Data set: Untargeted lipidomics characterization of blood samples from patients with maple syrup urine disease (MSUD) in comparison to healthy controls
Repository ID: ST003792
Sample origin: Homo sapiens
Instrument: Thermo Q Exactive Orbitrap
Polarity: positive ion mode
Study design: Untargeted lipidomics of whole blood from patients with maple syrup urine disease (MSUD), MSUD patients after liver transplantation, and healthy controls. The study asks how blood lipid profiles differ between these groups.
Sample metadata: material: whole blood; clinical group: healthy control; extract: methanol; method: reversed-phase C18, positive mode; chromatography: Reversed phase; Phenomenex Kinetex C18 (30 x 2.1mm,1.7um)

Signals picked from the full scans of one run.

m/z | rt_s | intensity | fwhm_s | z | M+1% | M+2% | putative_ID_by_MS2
871.737 | 184 | 1.6e6 | 5 | 1 | 52 | - |
1136.802 | 184 | 1.2e6 | 5 | 1 | 60 | - |
851.638 | 184 | 7.4e5 | 5 | 1 | 58 | - |
771.638 | 184 | 6.9e5 | 6 | - | - | - |
757.591 | 184 | 6.8e5 | 5 | - | - | - |
624.236 | 186 | 2.7e6 | 4 | 1 | 58 | 39 |
833.709 | 186 | 1.9e6 | 4 | 1 | 49 | - |
842.662 | 186 | 8.5e5 | 4 | - | - | - | PC 40:2, C48H92NO8P [M+H]+
853.686 | 186 | 7.9e5 | 11 | - | - | - |
832.620 | 186 | 6.8e5 | 6 | - | - | - |
868.677 | 186 | 3.9e5 | 8 | - | - | - | PC 42:3, C50H94NO8P [M+H]+
801.684 | 187 | 7.1e7 | 4 | 1 | 50 | 14 |
827.700 | 187 | 9.0e6 | 5 | - | - | - |
613.560 | 187 | 3.1e6 | 4 | - | - | - |
831.694 | 187 | 2.6e6 | 5 | 1 | 54 | - |
808.621 | 187 | 2.2e6 | 6 | 1 | 40 | 26 |
974.747 | 187 | 2.0e6 | 8 | - | - | - |
776.653 | 187 | 1.7e6 | 4 | - | - | - |
577.519 | 187 | 1.5e6 | 4 | - | - | - |
1367.914 | 187 | 1.2e6 | 4 | - | - | - |
313.273 | 187 | 5.7e5 | 5 | - | - | - |
339.289 | 187 | 5.6e5 | 5 | - | - | - | C21H39O3+
902.699 | 187 | 4.3e5 | 6 | 1 | 74 | - |
662.572 | 187 | 4.2e5 | 5 | - | - | - |
782.569 | 187 | 3.4e5 | 19 | - | - | - |
638.571 | 188 | 6.4e6 | 4 | 1 | 45 | - | DG 36:2, C39H72O5 [M+NH4]+
620.597 | 188 | 4.6e6 | 5 | 1 | 46 | - |
758.605 | 188 | 1.4e6 | 5 | 1 | 50 | - |
602.587 | 188 | 1.1e6 | 4 | - | - | - |
815.699 | 189 | 4.0e8 | 5 | 1 | 53 | 15 |
841.715 | 189 | 1.5e7 | 6 | 1 | 56 | - | SM 44:2;O2, C49H97N2O6P [M+H]+
646.613 | 189 | 1.1e7 | 4 | 1 | 47 | - |
837.681 | 189 | 4.6e6 | 5 | 1 | 59 | - |
878.699 | 189 | 4.4e6 | 5 | 1 | 59 | - |
873.753 | 189 | 2.5e6 | 5 | 1 | 57 | - |
854.698 | 189 | 2.4e6 | 6 | 1 | 46 | - | PC O-42:3, C50H96NO7P [M+H]+
852.683 | 189 | 2.0e6 | 9 | - | - | - |
853.654 | 189 | 1.6e6 | 5 | 1 | 49 | 18 |
784.617 | 189 | 1.0e6 | 10 | 1 | 38 | - |
834.637 | 189 | 9.9e5 | 5 | - | - | - |
904.714 | 189 | 5.5e5 | 6 | 1 | 69 | - |
698.255 | 191 | 4.3e6 | 4 | 1 | 71 | 47 |
634.613 | 191 | 2.8e6 | 4 | 1 | 47 | - |
593.598 | 191 | 2.4e6 | 4 | - | - | - |
663.571 | 191 | 9.1e5 | 8 | 1 | 49 | - |
870.694 | 191 | 7.6e5 | 5 | 1 | 54 | - | C50H96NO8P [M+H]+
295.227 | 191 | 3.9e5 | 5 | - | - | - |
829.715 | 192 | 1.8e7 | 5 | 1 | 53 | 16 |
698.608 | 192 | 1.2e7 | 6 | 1 | 49 | 13 |
369.352 | 192 | 4.7e6 | 6 | 1 | 31 | - |
739.634 | 192 | 4.0e6 | 5 | 1 | 52 | - |
696.592 | 192 | 2.1e6 | 8 | 1 | 47 | - |
768.687 | 192 | 1.0e6 | 4 | - | - | - |
737.619 | 192 | 9.7e5 | 8 | 1 | 48 | - |
614.572 | 192 | 8.5e5 | 4 | - | - | - |
679.566 | 192 | 6.3e5 | 8 | 1 | 43 | - |
293.211 | 192 | 6.0e5 | 5 | - | - | - |
719.537 | 192 | 4.8e5 | 5 | 1 | 46 | - |
851.697 | 192 | 4.2e5 | 4 | - | - | - |
782.703 | 192 | 3.9e5 | 5 | - | - | - |
878.744 | 192 | 3.5e5 | 4 | 1 | 57 | - |
722.608 | 192 | 3.5e5 | 5 | 1 | 50 | - |
945.787 | 192 | 2.8e5 | 5 | 1 | 51 | - |
648.629 | 193 | 5.9e7 | 5 | 1 | 47 | - |
622.613 | 193 | 2.4e7 | 5 | 1 | 44 | - | Cer 40:1;O2, C40H79NO3 [M+H]+
630.618 | 193 | 1.4e7 | 4 | 1 | 44 | - | Cer 42:2;O2, C42H81NO3 [M+H-H2O]+
670.611 | 193 | 2.1e6 | 4 | - | - | - |
735.733 | 193 | 1.4e6 | 4 | - | - | - |
804.683 | 193 | 1.2e6 | 4 | 1 | 56 | - |
264.269 | 193 | 1.0e6 | 5 | - | - | - |
904.759 | 193 | 1.0e6 | 6 | 1 | 55 | - |
786.637 | 193 | 7.0e5 | 5 | - | - | - |
930.774 | 193 | 3.5e5 | 10 | 1 | 71 | - |
843.731 | 194 | 2.9e7 | 4 | 1 | 55 | 16 | C49H99N2O6P [M+H]+
856.715 | 194 | 1.8e6 | 5 | 1 | 58 | - |
846.694 | 194 | 1.2e6 | 4 | 1 | 46 | - | PC 40:0, C48H96NO8P [M+H]+
880.711 | 194 | 9.0e5 | 10 | 1 | 56 | - | PC O-44:4, C52H98NO7P [M+H]+
906.730 | 194 | 5.2e5 | 6 | 1 | 58 | 23 |
636.629 | 196 | 8.3e6 | 5 | 1 | 46 | - | Cer 41:1;O2, C41H81NO3 [M+H]+
772.274 | 196 | 5.4e6 | 5 | 1 | 75 | - |
906.775 | 196 | 2.6e6 | 5 | 1 | 62 | 19 |
668.655 | 196 | 1.6e6 | 8 | - | - | - |
872.709 | 196 | 1.5e6 | 5 | 1 | 56 | 17 |
662.645 | 196 | 1.3e6 | 4 | - | - | - | Cer 43:2;O2, C43H83NO3 [M+H]+
666.639 | 196 | 1.2e6 | 4 | 1 | 46 | - |
932.790 | 196 | 8.3e5 | 6 | 1 | 58 | - |
865.713 | 196 | 8.1e5 | 5 | - | - | - |
656.582 | 196 | 6.2e5 | 4 | - | - | - | C39H78NO6+
898.726 | 196 | 5.1e5 | 4 | - | - | - | PC 44:2, C52H100NO8P [M+H]+
766.671 | 196 | 3.7e5 | 5 | - | - | - |
947.803 | 196 | 3.4e5 | 5 | - | - | - |
880.758 | 196 | 3.2e5 | 6 | 1 | 44 | - |
723.734 | 196 | 3.1e5 | 8 | - | - | - |
857.749 | 197 | 3.0e5 | 5 | - | - | - | SM 45:1;O2, C50H101N2O6P [M+H]+
650.645 | 198 | 4.7e7 | 5 | 1 | 48 | - | Cer 42:1;O2, C42H83NO3 [M+H]+
633.638 | 198 | 5.3e6 | 5 | 1 | 40 | - |
676.661 | 198 | 3.2e6 | 5 | 1 | 50 | - | Cer 44:2;O2, C44H85NO3 [M+H]+
672.627 | 198 | 2.0e6 | 5 | 1 | 47 | - |
708.698 | 198 | 1.3e6 | 5 | - | - | - |
737.750 | 198 | 1.2e6 | 5 | 1 | 53 | - |
751.765 | 198 | 8.3e5 | 5 | - | - | - |
658.650 | 198 | 6.2e5 | 5 | - | - | - |
369.352 | 200 | 9.0e6 | 6 | 1 | 31 | 5 | C27H45+
367.336 | 200 | 5.3e6 | 5 | 1 | 29 | - |
664.660 | 200 | 3.1e6 | 5 | 1 | 48 | - |
647.577 | 200 | 2.2e6 | 4 | 1 | 47 | 18 |
874.725 | 200 | 2.0e6 | 4 | 1 | 59 | 18 | C50H100NO8P [M+H]+
858.729 | 200 | 1.2e6 | 5 | 1 | 53 | 43 | PC O-42:1, C50H100NO7P [M+H]+
900.741 | 200 | 9.1e5 | 4 | 1 | 60 | - |
687.570 | 200 | 6.4e5 | 5 | 1 | 46 | 23 | C42H80KO4+
886.751 | 200 | 6.1e5 | 5 | 1 | 54 | - |
664.603 | 200 | 5.5e5 | 5 | - | - | - |
699.594 | 200 | 4.8e5 | 4 | - | - | - |
723.640 | 200 | 4.5e5 | 6 | 1 | 40 | - |
680.598 | 200 | 4.3e5 | 7 | - | - | - |
279.232 | 200 | 4.2e5 | 5 | - | - | - |
663.571 | 201 | 6.4e6 | 5 | 1 | 51 | 13 |
750.676 | 201 | 2.0e6 | 5 | - | - | - |
752.689 | 201 | 4.1e5 | 7 | 1 | 49 | - |
864.764 | 201 | 3.7e5 | 10 | 1 | 56 | - |
383.331 | 202 | 6.2e6 | 8 | 1 | 30 | - | C27H43O+
678.676 | 202 | 3.9e6 | 5 | 1 | 49 | - |
636.666 | 202 | 2.4e6 | 4 | - | - | - |
890.780 | 202 | 1.5e6 | 9 | 1 | 56 | - |
660.666 | 202 | 8.3e5 | 4 | 1 | 49 | - | Cer 44:1;O2, C44H87NO3 [M+H-H2O]+
920.312 | 202 | 4.9e5 | 4 | - | - | - |
921.312 | 202 | 4.7e5 | 4 | - | - | - |
862.749 | 202 | 3.5e5 | 10 | 1 | 59 | - |
888.766 | 203 | 1.7e6 | 5 | 1 | 61 | - |
892.794 | 203 | 1.4e6 | 5 | 1 | 58 | 20 |
914.781 | 203 | 6.0e5 | 5 | 1 | 66 | - |
789.679 | 203 | 5.0e5 | 5 | - | - | - |
712.645 | 205 | 8.7e5 | 4 | - | - | - |
918.810 | 205 | 4.8e5 | 8 | 1 | 60 | 29 |
791.696 | 206 | 1.6e6 | 4 | - | - | - |
916.795 | 206 | 5.4e5 | 10 | 1 | 60 | - |
840.708 | 206 | 5.0e5 | 5 | 1 | 65 | - |
816.707 | 207 | 3.3e6 | 5 | 1 | 54 | - |
792.708 | 209 | 7.3e6 | 4 | 1 | 53 | - |
868.739 | 209 | 4.9e6 | 5 | 1 | 63 | - |
842.723 | 209 | 3.7e6 | 4 | 1 | 58 | - |
880.717 | 209 | 2.7e6 | 4 | - | - | - |
918.754 | 209 | 1.3e6 | 5 | - | - | - |
741.680 | 209 | 8.9e5 | 4 | - | - | - |
830.723 | 209 | 4.5e5 | 5 | - | - | - |
804.708 | 209 | 3.7e5 | 5 | 1 | 54 | - |
844.739 | 210 | 2.7e7 | 4 | 1 | 59 | - |
818.723 | 210 | 1.4e7 | 5 | 1 | 57 | - |
894.755 | 210 | 9.4e6 | 4 | 1 | 63 | - |
856.740 | 210 | 9.3e5 | 4 | 1 | 59 | - | C54H98NO6+
780.707 | 210 | 7.7e5 | 5 | 1 | 52 | - |
754.692 | 210 | 6.7e5 | 5 | - | - | - | C46H92NO6+
896.769 | 211 | 3.7e7 | 5 | 1 | 63 | - | TG 54:6, C57H98O6 [M+NH4]+
870.754 | 211 | 3.5e7 | 5 | - | - | - | TG 52:5, C55H96O6 [M+NH4]+
794.722 | 211 | 7.9e6 | 4 | 1 | 55 | - |
920.769 | 211 | 6.0e6 | 5 | 1 | 65 | - |
858.754 | 211 | 4.3e6 | 4 | 1 | 64 | - |
768.706 | 211 | 3.4e6 | 5 | 1 | 56 | - |
832.739 | 211 | 2.0e6 | 4 | 1 | 56 | - |
946.785 | 211 | 1.6e6 | 5 | - | - | - |
478.389 | 211 | 1.2e6 | 45 | 1 | 29 | - | C29H52NO4+
911.783 | 211 | 7.2e5 | 5 | - | - | - |
937.796 | 211 | 6.9e5 | 5 | 1 | 63 | - |
807.726 | 211 | 6.3e5 | 4 | - | - | - |
940.832 | 211 | 5.6e5 | 6 | - | - | - |
883.758 | 211 | 2.8e5 | 5 | - | - | - |
847.757 | 213 | 3.4e7 | 4 | - | - | - |
820.738 | 213 | 2.4e7 | 5 | 1 | 56 | - |
922.784 | 213 | 1.4e7 | 5 | 1 | 62 | - |
884.770 | 213 | 1.7e6 | 4 | 1 | 61 | - |
782.721 | 213 | 1.1e6 | 5 | - | - | - | TG 45:0, C48H92O6 [M+NH4]+
916.831 | 213 | 9.7e5 | 10 | - | - | - |
851.707 | 213 | 3.3e5 | 7 | - | - | - |
506.421 | 213 | 3.2e5 | 36 | 1 | 36 | - |
872.769 | 214 | 1.3e8 | 4 | 1 | 60 | - |
898.784 | 214 | 7.6e7 | 5 | 1 | 63 | - |
861.773 | 214 | 5.6e6 | 4 | - | - | - |
887.787 | 214 | 2.8e6 | 5 | - | - | - |
835.757 | 214 | 2.7e6 | 5 | - | - | - |
942.846 | 214 | 2.0e6 | 5 | - | - | - |
948.799 | 214 | 1.8e6 | 5 | 1 | 79 | - |
913.797 | 214 | 1.7e6 | 5 | - | - | - |
956.862 | 214 | 1.7e6 | 5 | - | - | - |
968.863 | 214 | 1.2e6 | 7 | 1 | 63 | - |
939.813 | 214 | 1.0e6 | 5 | - | - | - |
983.883 | 214 | 4.7e5 | 4 | - | - | - |
482.405 | 214 | 3.1e5 | 112 | - | - | - | C25H56NO7+
526.432 | 214 | 2.9e5 | 107 | 1 | 31 | - | C27H60NO8+
875.788 | 215 | 1.2e8 | 4 | - | - | - |
848.769 | 215 | 5.9e7 | 4 | 1 | 60 | - |
822.753 | 215 | 1.5e7 | 5 | 1 | 59 | - | TG 48:1, C51H96O6 [M+NH4]+
924.799 | 215 | 1.3e7 | 5 | 1 | 63 | - |
944.862 | 215 | 3.4e6 | 5 | 1 | 60 | - |
958.878 | 215 | 2.4e6 | 5 | 1 | 61 | - |
915.812 | 215 | 2.3e6 | 5 | - | - | - |
950.815 | 215 | 1.5e6 | 5 | 1 | 62 | - | C61H108NO6+
918.847 | 215 | 1.2e6 | 9 | 1 | 55 | - |
874.873 | 215 | 1.2e6 | 4 | - | - | - |
601.519 | 215 | 8.8e5 | 6 | 1 | 42 | - |
575.503 | 215 | 8.1e5 | 6 | 1 | 39 | - | C37H67O4+
